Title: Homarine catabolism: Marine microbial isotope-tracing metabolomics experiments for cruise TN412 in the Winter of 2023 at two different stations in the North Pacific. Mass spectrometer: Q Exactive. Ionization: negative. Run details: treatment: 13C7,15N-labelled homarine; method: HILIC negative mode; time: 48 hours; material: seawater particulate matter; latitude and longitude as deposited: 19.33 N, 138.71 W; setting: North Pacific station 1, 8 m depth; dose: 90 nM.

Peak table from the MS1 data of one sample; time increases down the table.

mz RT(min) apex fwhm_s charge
84.008 1.46 7.6e4 74 -
239.129 1.46 5.7e4 8 -
225.186 1.46 5.2e4 9 -
277.145 1.46 5.0e4 15 -
211.277 1.46 4.8e4 32 -
117.018 1.46 4.6e4 46 -
61.004 1.47 8.4e4 25 -
89.023 1.47 5.2e4 87 -
237.036 1.49 1.7e5 7 -
314.900 1.49 7.4e4 24 -
190.943 1.49 4.3e4 7 -
265.109 1.49 4.0e4 8 -
212.132 1.50 7.0e4 51 -
213.186 1.50 4.3e4 5 -
227.092 1.55 5.4e4 16 -
283.630 1.55 5.1e4 6 -
163.061 1.55 4.9e4 11 -
453.851 1.55 4.8e4 10 -
484.851 1.55 4.8e4 6 -
116.933 1.55 3.4e4 10 -
329.128 1.57 1.1e5 5 -
185.154 1.57 9.0e4 11 -
401.088 1.57 9.0e4 15 -
221.154 1.58 5.3e4 26 -
187.133 1.58 4.9e4 8 -
227.022 1.58 3.9e4 12 -
248.080 1.61 9.7e4 20 -
61.017 1.63 9.0e4 18 -
101.980 1.63 3.8e4 8 -
241.072 1.63 3.6e4 8 -
141.000 1.64 1.3e5 18 -
165.040 1.64 9.2e4 7 -
225.113 1.64 9.1e4 7 -
61.027 1.64 8.0e4 14 -
173.005 1.64 4.9e4 7 -
450.207 1.64 4.8e4 12 -
124.029 1.64 2.8e4 11 -
288.998 1.66 8.4e4 6 -
212.877 1.66 5.0e4 32 -
272.260 1.66 4.9e4 11 -
173.118 1.67 1.8e5 6 -
449.203 1.69 1.6e5 13 -
213.150 1.69 4.6e4 7 -
214.081 1.70 2.1e5 24 -
93.033 1.70 1.9e5 6 -
89.042 1.70 1.1e5 8 -
313.145 1.70 7.1e4 11 -
199.043 1.70 6.9e4 8 -
221.082 1.72 6.3e4 9 -
199.097 1.72 6.2e4 6 -
193.014 1.72 4.0e4 9 -
336.328 1.73 1.0e5 69 -
225.007 1.73 5.6e4 4 -
274.049 1.73 4.2e4 7 -
177.091 1.75 1.1e5 6 -
271.086 1.76 7.8e4 5 -
401.871 1.76 5.4e4 14 -
80.916 1.76 5.0e4 22 -
771.743 1.76 4.1e4 12 -
119.049 1.76 3.7e4 10 -
223.097 1.76 3.5e4 6 -
250.037 1.78 5.8e4 27 -
107.049 1.78 4.1e4 7 -
109.040 1.78 3.9e4 8 -
453.851 1.79 4.3e4 11 -
179.034 1.81 1.1e5 7 -
61.027 1.81 6.3e4 20 -
173.022 1.81 4.8e4 5 -
103.998 1.81 3.8e4 27 -
116.934 1.81 3.7e4 9 -
265.108 1.81 2.9e4 13 -
160.084 1.82 6.4e4 10 -
183.102 1.82 4.3e4 19 -
71.013 1.84 5.6e4 15 -
311.169 1.84 4.6e4 34 -
117.091 1.86 1.2e5 125 -
216.965 1.86 1.1e5 7 -
163.076 1.86 3.7e4 6 -
526.829 1.86 3.5e4 7 -
197.082 1.87 8.0e4 10 -
238.128 1.87 3.9e4 11 -
114.935 1.90 8.1e4 45 -
153.091 1.90 3.5e4 7 -
165.019 1.92 7.2e4 8 -
159.007 1.92 4.7e4 9 -
401.370 1.92 4.2e4 41 -
185.118 1.94 3.9e4 19 -
381.882 1.95 1.3e5 7 -
322.715 1.95 1.3e5 5 -
383.881 1.95 1.1e5 7 -
606.852 1.95 9.3e4 7 -
320.717 1.95 9.2e4 6 -
311.751 1.95 7.6e4 4 -
167.877 1.95 7.3e4 7 -
61.027 1.95 6.7e4 27 -
329.125 1.95 5.5e4 9 -
390.848 1.97 2.1e5 7 -
180.840 1.97 2.0e5 8 -
178.839 1.97 1.3e5 8 -
604.852 1.97 1.0e5 7 -
61.017 1.97 9.9e4 5 -
135.044 1.97 8.4e4 9 -
394.844 1.97 7.5e4 5 -
318.718 1.97 6.2e4 6 -
169.877 1.97 5.5e4 6 -
129.091 1.98 1.9e5 7 -
106.040 1.98 1.8e5 10 -
61.036 1.98 8.8e4 32 -
109.040 1.98 6.1e4 8 -
324.713 1.98 5.1e4 5 -
124.031 2.00 2.5e4 10 -
185.027 2.01 2.0e5 9 -
146.024 2.01 5.8e4 44 -
283.629 2.01 4.0e4 7 -
145.086 2.03 9.9e4 6 -
93.017 2.04 3.4e4 8 -
112.985 2.06 8.1e4 7 -
213.964 2.08 5.1e4 5 -
72.008 2.08 3.4e4 7 -
124.001 2.09 4.7e4 18 -
193.108 2.11 1.1e5 7 -
117.018 2.11 3.6e4 6 -
99.044 2.11 3.0e4 7 -
105.055 2.13 6.9e4 6 -
227.092 2.13 6.9e4 10 -
224.985 2.14 2.0e5 8 -
71.013 2.14 6.3e4 27 -
451.330 2.14 4.1e4 14 -
401.871 2.14 3.9e4 9 -
111.019 2.14 3.8e4 17 -
227.006 2.14 3.6e4 7 -
171.102 2.16 1.3e5 19 -
61.002 2.16 8.8e4 7 -
179.034 2.16 5.7e4 7 -
199.007 2.17 1.3e5 6 -
154.087 2.17 8.7e4 10 -
103.998 2.17 4.7e4 17 -
300.182 2.19 1.3e5 8 -
144.975 2.20 1.9e5 99 -
137.024 2.20 1.2e5 8 -
138.019 2.20 9.7e4 10 -
375.130 2.20 8.1e4 10 -
151.039 2.20 6.4e4 7 -
93.033 2.22 2.1e5 119 -
228.161 2.22 1.2e5 7 -
129.055 2.22 6.9e4 6 -
93.000 2.23 1.7e5 5 -
180.033 2.23 5.5e4 4 -
165.019 2.23 4.5e4 5 -
283.629 2.23 4.4e4 14 -
96.976 2.23 3.5e4 6 -
61.115 2.25 2.2e5 14 -
283.119 2.25 1.2e5 10 -
183.102 2.25 5.6e4 5 -
212.877 2.25 4.6e4 43 -
169.014 2.25 3.5e4 4 -
287.129 2.26 4.6e4 6 -
189.942 2.26 2.7e4 10 -
305.124 2.28 1.4e5 6 -
379.116 2.28 6.9e4 6 -
241.072 2.28 5.6e4 7 -
245.103 2.29 1.4e5 4 -
157.086 2.29 1.3e5 7 -
431.244 2.29 9.5e4 5 -
199.105 2.29 8.8e4 6 -
143.070 2.29 7.9e4 6 -
207.102 2.29 6.9e4 8 -
215.118 2.29 6.8e4 4 -
398.210 2.29 5.9e4 6 -
139.003 2.29 4.6e4 4 -
169.086 2.29 4.3e4 5 -
199.097 2.29 3.8e4 12 -
135.970 2.31 8.7e4 14 -
199.061 2.31 7.7e4 5 -
171.066 2.31 3.5e4 10 -
98.955 2.32 1.5e5 7 -
80.916 2.34 4.0e4 15 -
221.154 2.34 2.9e4 15 -
101.060 2.35 2.0e5 13 -
233.103 2.37 1.4e5 6 -
61.002 2.37 1.2e5 8 -
227.002 2.37 2.8e4 7 -
61.027 2.38 7.6e4 6 -
95.975 2.38 4.6e4 64 -
206.163 2.38 3.9e4 33 -
99.044 2.38 2.4e4 8 -
368.384 2.40 3.2e4 14 -
94.992 2.42 5.7e4 19 -
115.003 2.42 3.0e4 8 -
212.132 2.43 6.0e4 28 -
117.018 2.43 3.4e4 7 -
141.000 2.45 1.2e5 32 -
61.006 2.45 5.3e4 7 -
483.948 2.45 2.4e4 7 -
101.980 2.48 6.8e4 34 -
124.001 2.48 2.9e4 8 -
157.012 2.49 3.6e4 9 -
61.027 2.51 7.7e4 8 -
94.029 2.52 7.6e4 10 -
103.998 2.52 3.8e4 10 -
